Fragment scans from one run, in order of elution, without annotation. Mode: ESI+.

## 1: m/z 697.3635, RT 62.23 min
<mass_to_charge>311.3220 312.2838 323.3557 339.7968 641.5027 678.7593 679.6863 680.3527</mass_to_charge>
<y>100.0 18.6 6.9 2.4 2.2 2.6 5.1 5.5</y>

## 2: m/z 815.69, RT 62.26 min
<mass_to_charge>184.0564 185.0447 186.0789 630.6085 797.7652</mass_to_charge>
<y>100.0 11.3 2.5 3.5 18.1</y>

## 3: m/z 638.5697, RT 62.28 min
<mass_to_charge>123.1166 267.2673 282.2774 283.2624 296.3308 310.3096 311.3137 312.2965 323.3305 352.3922 353.3515 354.3242 354.3605 355.3390 367.3553 371.3624 372.3654 424.4134 620.6283 621.6003</mass_to_charge>
<y>2.2 2.3 2.2 6.7 4.0 100.0 87.6 3.9 2.7 2.7 19.6 7.4 15.3 17.5 2.2 11.8 15.7 8.8 4.3 3.1</y>

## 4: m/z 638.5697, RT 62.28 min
<mass_to_charge>310.3017 311.3369 339.3145 353.3934 354.3886 371.3736 372.4172 424.4836 603.5814 619.9182 620.7209 621.6220</mass_to_charge>
<y>3.1 4.0 32.0 16.7 21.6 3.4 3.9 5.7 19.0 7.7 100.0 22.4</y>

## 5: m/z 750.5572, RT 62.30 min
<mass_to_charge>184.0298 185.0605 364.3220 387.3639 390.2858 451.3729 477.3901 479.4445 565.6454 603.5673 609.6574 626.6230 662.7998 663.5877 687.8525 689.9509 693.7185 694.7284 715.5896 731.8599 732.7721 733.8078</mass_to_charge>
<y>100.0 20.9 17.6 7.4 26.7 43.2 6.5 8.5 6.5 27.7 16.9 13.3 6.4 5.3 12.9 5.8 5.8 13.2 10.4 11.6 26.4 17.8</y>

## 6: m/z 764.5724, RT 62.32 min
<mass_to_charge>184.0980 185.0905 255.2510 256.2826 283.3069 465.3911 467.4125 491.4371 493.4868 575.5746 579.6310 603.7060 729.7696 745.9769 746.9072 747.7783</mass_to_charge>
<y>19.5 3.1 6.7 4.2 2.7 11.2 62.3 100.0 6.7 45.5 33.3 3.1 12.0 2.9 9.1 15.2</y>

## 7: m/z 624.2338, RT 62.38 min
<mass_to_charge>147.0655 149.0446 167.0551 207.0321 209.0112 221.0840 225.0426 239.0945 281.0506 295.1025 299.0612 313.1132 341.0168 355.0695 359.0279 369.1212</mass_to_charge>
<y>11.9 39.9 6.1 21.0 5.1 100.0 64.1 31.8 31.5 26.6 24.6 2.9 3.4 7.8 2.5 6.7</y>

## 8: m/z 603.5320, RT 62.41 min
<mass_to_charge>135.1006 151.1955 163.2133 236.2480 237.2286 247.2202 252.2549 264.2213 265.2396 269.2019 287.2495 321.2740 339.2700 363.3416 511.4971 529.5679 545.6429 547.4780 567.6459 573.6375 584.5725 585.5668</mass_to_charge>
<y>9.1 4.6 5.3 6.4 5.5 18.2 4.4 29.9 100.0 4.1 15.9 26.8 27.8 9.6 6.9 28.2 7.5 8.9 4.0 5.1 34.7 81.6</y>

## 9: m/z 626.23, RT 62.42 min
<mass_to_charge>147.0652 149.0444 207.0316 221.0838 222.0841 223.0803 225.0424 226.0425 227.0388 239.0943 241.0910 281.0504 283.0480 283.2620 295.1021 296.1035 297.0996 299.0606 301.0582 369.1199 370.3296 371.1189</mass_to_charge>
<y>10.1 37.1 13.2 100.0 28.9 39.5 47.3 12.1 20.3 32.5 12.9 18.9 14.7 14.2 35.5 16.4 29.3 15.6 12.6 9.6 9.7 17.0</y>

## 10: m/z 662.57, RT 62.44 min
<mass_to_charge>269.2442 284.1065 287.2381 337.3201 341.3446 361.2930 519.5453 607.3060 627.6069 644.7881 645.6055</mass_to_charge>
<y>4.5 2.4 12.7 3.1 100.0 10.0 2.6 10.9 18.8 15.5 97.5</y>

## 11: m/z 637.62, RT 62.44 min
<mass_to_charge>310.3096 311.2938 353.3515 354.3356 371.3622 619.6117 620.5963 637.6222</mass_to_charge>
<y>100.0 4.1 32.8 17.4 49.9 11.5 4.6 6.0</y>

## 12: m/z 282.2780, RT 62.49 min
<mass_to_charge>81.1142 181.2103 198.2224 208.2133 212.2630 219.2364 226.2127 246.2096 252.2746 264.2441 265.2412 267.2856</mass_to_charge>
<y>2.4 2.2 2.9 4.4 5.9 2.6 6.4 2.3 5.8 27.5 100.0 5.1</y>

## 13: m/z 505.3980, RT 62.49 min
<mass_to_charge>95.0849 97.1007 99.0799 109.1007 111.1164 121.1009 123.1163 124.1203 125.0961 125.1320 137.1318 149.1324 151.1476 165.1635 191.1790 191.7812 193.1948 209.1474 313.3749 359.9983 431.0508 505.4006</mass_to_charge>
<y>56.5 47.3 9.9 100.0 64.2 17.8 83.2 10.3 15.7 21.3 50.2 13.2 62.9 22.7 10.5 8.9 14.7 8.5 8.3 8.8 8.5 15.8</y>

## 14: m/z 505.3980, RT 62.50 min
<mass_to_charge>109.1236 111.0718 121.1368 123.1158 137.0866 165.1513 177.1746 211.2373 217.2422 235.2681 281.1582 309.2798 337.3963 407.4720 421.4529 447.5298 448.7360 469.4790 477.5258 486.6518 487.5734 488.4822</mass_to_charge>
<y>7.6 6.0 2.3 10.4 7.0 6.9 2.1 4.0 2.5 3.1 2.2 3.2 4.2 3.5 5.1 6.3 2.1 8.4 2.1 15.9 100.0 7.2</y>

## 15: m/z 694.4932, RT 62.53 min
<mass_to_charge>307.2867 309.3218 311.3637 323.3892 370.4142 372.2476 522.5146 538.7104 550.3611 617.8248 618.7252 620.6832 631.5775 634.7354 636.7780 638.5618 648.8383 658.8632 659.7384 675.7434 676.7667 677.6782</mass_to_charge>
<y>7.6 14.3 5.9 8.9 6.0 5.7 7.2 4.6 5.8 6.0 5.2 16.1 6.6 35.9 15.5 13.0 5.5 12.1 23.0 20.8 100.0 63.2</y>

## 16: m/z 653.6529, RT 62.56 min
<mass_to_charge>297.2070 311.2443 313.3491 341.3613 356.3828 369.3158 385.2704 387.2525 541.4199 561.4315 566.5862 579.6326 595.5562 597.4277 598.3167 617.7878 618.6551 625.6100 635.5893 636.6063 653.6514</mass_to_charge>
<y>3.2 2.4 2.6 4.1 2.0 2.3 2.1 3.0 7.8 6.9 2.6 2.2 8.2 100.0 2.5 2.5 2.1 3.4 43.5 13.0 74.1</y>

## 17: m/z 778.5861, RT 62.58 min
<mass_to_charge>184.1231 365.3130 387.2979 389.3210 390.2695 392.3008 418.2604 479.3814 593.6066 603.6376 637.7045 653.6679 654.6891 715.6473 717.7866 718.7396 720.7394 735.6212 743.6576 759.9003 760.7538 761.7397</mass_to_charge>
<y>11.5 37.8 22.0 12.2 24.0 47.9 8.2 35.4 21.5 19.7 23.9 40.1 91.4 10.7 18.6 17.3 7.7 23.6 100.0 20.9 62.4 52.3</y>

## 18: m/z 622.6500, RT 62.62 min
<mass_to_charge>265.2493 266.2739 283.2998 339.3189 340.3606 530.5526 548.5845 564.7919 565.5294 566.4141 567.4252 586.6750 587.6791 603.7929 604.7217 605.6613</mass_to_charge>
<y>2.7 2.0 2.5 5.8 6.3 5.2 3.1 4.0 11.6 100.0 2.8 2.0 3.3 4.9 70.3 33.4</y>

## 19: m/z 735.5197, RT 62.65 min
<mass_to_charge>124.9999 184.0730 185.0767 255.1186 322.0137</mass_to_charge>
<y>2.1 100.0 11.9 2.1 3.0</y>

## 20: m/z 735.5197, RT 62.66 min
<mass_to_charge>184.0722 185.0233 322.0872 379.3864 380.3415 496.5692 587.6835 603.7559 619.8661 661.7753 674.8537 675.9021 677.4817 679.2241 679.8536 689.8684 691.0882 699.8110 700.6625 716.7937 717.7764 718.5084</mass_to_charge>
<y>100.0 6.3 52.6 82.2 3.3 3.9 3.6 4.0 3.8 3.2 3.5 6.5 8.3 6.5 7.4 6.9 5.8 3.9 6.7 14.1 43.4 60.3</y>

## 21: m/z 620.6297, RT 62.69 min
<mass_to_charge>95.0850 97.1006 109.1008 111.1162 123.1166 135.1163 265.2519 294.3148 296.3305 300.3268 308.2940 310.3096 311.3142 338.3756 350.3771 352.3925 353.3527 364.3568 366.3728 368.3546 602.6225 620.6319</mass_to_charge>
<y>1.9 1.7 2.5 0.8 2.0 0.7 2.6 3.8 5.8 0.9 2.2 4.2 0.8 0.8 0.8 4.5 1.2 5.3 3.2 0.7 10.6 100.0</y>

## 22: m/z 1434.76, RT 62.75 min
<mass_to_charge>683.5748 725.5116 726.6638 768.6323 824.7747 827.7533 841.8546 845.8535 847.5431 851.8401 947.8882 1046.6412 1065.8666 1147.2168 1178.9817 1277.1938 1293.7997 1363.9552 1391.2531 1399.1818 1416.2764 1417.0720</mass_to_charge>
<y>26.8 25.7 19.8 33.9 18.2 21.5 24.5 23.3 22.8 15.1 37.1 22.6 16.7 20.4 42.1 15.3 19.3 41.8 26.3 30.2 100.0 17.9</y>

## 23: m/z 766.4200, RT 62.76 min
<mass_to_charge>102.1269 106.0427 116.1061 120.9458 147.0876 155.9259 184.0728 272.8461 294.3145 295.3177 340.3203 357.4192 484.7729 509.4994 613.8987 704.1318 710.5403 728.3356 730.6284</mass_to_charge>
<y>14.1 7.7 8.9 6.6 5.2 5.5 100.0 5.1 41.0 31.3 25.9 7.0 7.1 5.7 5.8 5.8 8.0 6.1 7.1</y>

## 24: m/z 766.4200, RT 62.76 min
<mass_to_charge>183.9942 294.2737 295.3098 340.2790 465.3330 466.5185 467.3707 482.5743 493.4332 521.4500 581.5302 586.6019 625.5922 641.7281 706.7529 709.5594 710.6285 723.5705 731.5465 748.0165 748.6967 749.6371</mass_to_charge>
<y>30.3 42.7 36.6 96.9 29.9 28.4 32.3 40.2 31.4 21.3 37.3 20.8 50.2 33.6 20.7 41.6 57.9 50.4 49.9 39.7 100.0 71.3</y>

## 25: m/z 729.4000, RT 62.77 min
<mass_to_charge>239.2953 334.3809 335.4111 340.2006 341.9601 343.0220 351.3318 352.3352 353.3914 355.2996 495.4986 611.7231 669.7438 671.7281 673.5413 682.8726 683.8363 684.8612 697.6689 710.8574 711.8024 712.4847</mass_to_charge>
<y>5.9 25.2 17.2 5.5 18.3 14.3 25.9 70.4 100.0 11.6 4.9 5.5 7.7 7.9 7.6 4.9 8.4 5.3 5.9 19.8 80.7 98.4</y>

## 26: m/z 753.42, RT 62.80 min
<mass_to_charge>310.3199 340.2117 361.3394 364.3491 365.2776 368.4267 390.3809 392.3693 393.3580 453.3262 454.4708 479.4647 480.5658 612.7001 628.6620 655.8212 695.8104 696.6241 697.5960 734.7537 735.7641 736.5436</mass_to_charge>
<y>10.4 12.5 11.9 22.5 12.8 22.9 16.0 37.2 29.1 14.6 19.1 15.1 20.3 37.3 11.1 11.2 20.1 88.4 75.9 43.6 100.0 46.9</y>

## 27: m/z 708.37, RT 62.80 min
<mass_to_charge>111.1162 123.1166 141.0911 168.1507 181.0814 184.0730 185.0764 204.2630 255.1201 255.1565 351.2892 352.2909 403.1004 494.4930 495.2633 551.3281 607.3897 651.0297 651.4936 652.4987 663.4517 690.6751</mass_to_charge>
<y>4.5 4.7 5.4 4.0 5.0 92.5 13.7 4.4 16.9 6.8 17.4 13.3 4.0 6.6 17.0 64.3 100.0 5.4 7.0 6.0 51.3 6.9</y>

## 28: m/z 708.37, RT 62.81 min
<mass_to_charge>184.1279 255.2421 351.3580 352.3463 494.6624 607.3345 631.7374 645.8471 650.7741 651.6321 652.6169 663.5076 664.2271 672.8777 673.8362 689.7406 690.8011 691.7496</mass_to_charge>
<y>4.2 2.7 8.1 4.2 4.5 6.4 2.4 2.2 3.1 5.7 9.4 100.0 3.3 3.0 8.8 11.7 30.5 10.1</y>

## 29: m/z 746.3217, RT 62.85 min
<mass_to_charge>184.0558 304.0967 364.3492 365.3027 378.3864 379.3335 392.1919 393.2331 407.3405 408.4447 604.7051 605.5947 685.6857 687.7426 689.6215 690.5742 699.7755 709.7060 710.8528 727.6904 728.7248 729.5950</mass_to_charge>
<y>100.0 4.4 2.9 3.5 3.6 4.2 5.6 3.9 3.8 2.4 6.4 88.9 5.6 3.4 3.8 2.4 2.8 5.1 2.5 47.5 16.9 2.9</y>

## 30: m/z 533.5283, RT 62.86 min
<mass_to_charge>95.0849 97.1007 109.1008 111.1164 113.0593 121.1008 123.0801 123.1165 127.0750 137.0959 137.1322 141.0907 151.1115 151.1477 155.1064 165.1268 165.1635 169.1218 179.1425 197.1534 515.5173 533.5231</mass_to_charge>
<y>58.7 40.6 100.0 34.9 89.0 21.8 28.8 97.4 27.1 38.4 79.6 26.6 29.8 68.3 43.4 23.1 32.4 22.3 30.8 20.7 32.5 100.0</y>

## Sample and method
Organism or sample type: Homo sapiens
MS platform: LTQ Orbitrap Velos
Preparation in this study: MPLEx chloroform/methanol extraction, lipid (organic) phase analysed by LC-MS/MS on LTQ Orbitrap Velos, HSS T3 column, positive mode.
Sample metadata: method: lipidomics, positive mode, HSS T3 column, LTQ Orbitrap Velos; extract: MPLEx chloroform phase (lipids); material: primary human microvascular endothelial cells; time: 48 h; treatment: icMERS-CoV infection
Title: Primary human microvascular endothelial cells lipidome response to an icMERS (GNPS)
